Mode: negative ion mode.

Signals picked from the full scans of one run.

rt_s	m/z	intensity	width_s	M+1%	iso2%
955	1107.836	1.6e1	5	-	-
955	202.858	1.5e1	6	-	-
955	216.857	4.7e1	8	-	-
955	184.866	4.3e1	22	-	-
955	901.672	3.1e1	5	-	-
955	198.864	2.2e1	6	-	-
955	916.659	1.7e1	4	-	-
955	141.925	1.3e1	10	-	-
955	1122.875	1.3e1	3	-	-
956	706.471	1.9e1	5	-	-
956	997.807	1.6e1	4	-	-
956	169.880	1.3e1	8	-	-
956	1120.863	5.7e1	12	-	-
956	739.506	2.4e1	6	-	-
956	789.215	1.5e1	4	-	-
957	670.475	1.8e1	6	-	-
957	454.338	3.3e1	5	-	-
957	481.336	1.8e1	2	-	-
958	1105.874	5.0e1	3	-	-
958	683.494	4.9e1	8	-	-
958	467.321	4.7e1	5	-	-
958	980.790	4.6e1	6	-	-
958	1121.850	3.2e1	10	-	-
958	713.186	2.6e1	3	-	-
958	325.186	1.6e1	9	-	-
958	993.763	1.0e1	4	-	-
958	293.186	2.2e1	6	-	-
958	759.604	2.1e1	10	-	-
958	518.964	8.1e0	5	-	-
959	708.467	2.4e1	6	-	-
959	381.276	2.2e1	6	-	-
959	125.933	3.5e1	7	-	-
960	925.234	4.0e1	30	-	-
960	967.804	3.6e1	12	-	-
960	395.261	3.3e1	8	-	-
960	698.504	2.2e1	5	-	-
960	952.749	2.0e1	6	-	-
960	1047.780	1.8e1	6	-	-
960	763.584	7.9e0	4	-	-
961	485.286	4.6e1	11	-	-
961	184.863	3.8e1	6	-	-
961	499.368	2.4e1	3	-	-
961	968.787	1.9e1	5	-	-
961	481.339	1.3e1	4	-	-
961	374.717	1.3e1	4	-	-
961	684.515	2.9e1	5	-	-
961	981.779	2.3e1	4	-	-
961	929.636	1.1e1	3	-	-
962	1134.846	2.1e1	5	-	-
962	714.183	1.7e1	6	-	-
962	1048.777	1.3e1	4	-	-
963	683.505	5.6e1	5	-	-
963	701.502	2.1e1	4	-	-
964	144.927	4.7e1	10	-	-
964	627.442	3.3e1	9	-	-
964	806.641	3.1e1	5	-	-
964	283.784	3.0e1	4	-	-
964	555.427	2.5e1	6	-	-
964	215.853	1.4e1	5	-	-
964	685.480	5.8e1	7	44	-
964	521.324	4.3e1	5	-	-
964	216.853	3.3e1	4	-	-
964	1121.874	3.0e1	5	-	-
964	670.503	2.0e1	10	-	-
964	141.930	9.1e0	4	-	-
965	888.669	1.4e1	4	-	-
965	515.322	3.1e1	5	55	-
965	222.848	2.2e1	5	-	-
966	184.866	4.4e1	10	-	-
966	424.382	4.1e1	4	-	-
966	686.498	3.1e1	3	-	-
966	639.370	1.5e1	3	-	-
966	174.865	1.4e1	8	-	-
966	1135.835	2.0e1	2	-	-
967	1133.871	2.7e1	4	-	-
967	815.491	2.4e1	4	71	-
967	1118.878	9.6e0	3	-	-
967	1106.850	4.3e1	14	-	-
967	1103.823	1.2e1	4	-	-
968	951.784	3.8e1	12	-	-
968	994.777	1.0e1	5	-	-
968	1005.794	9.9e0	5	-	-
968	465.340	5.2e1	3	-	-
968	134.896	3.0e1	13	-	-
968	1131.851	8.8e0	6	-	-
969	144.924	4.5e1	9	-	-
969	216.861	2.9e1	4	-	-
969	437.348	2.5e1	4	-	-
969	1107.871	2.1e1	6	-	-
969	409.273	3.6e1	8	-	-
969	708.475	2.8e1	4	-	-
969	479.333	2.6e1	4	-	-
969	641.487	1.3e1	5	-	-
970	952.783	2.6e1	12	-	-
970	118.933	2.0e1	12	-	-
971	1133.851	4.2e1	3	-	-
971	409.280	3.5e1	8	-	-
971	901.676	3.5e1	4	-	-
971	118.928	2.4e1	6	-	-
971	815.512	2.4e1	3	-	-
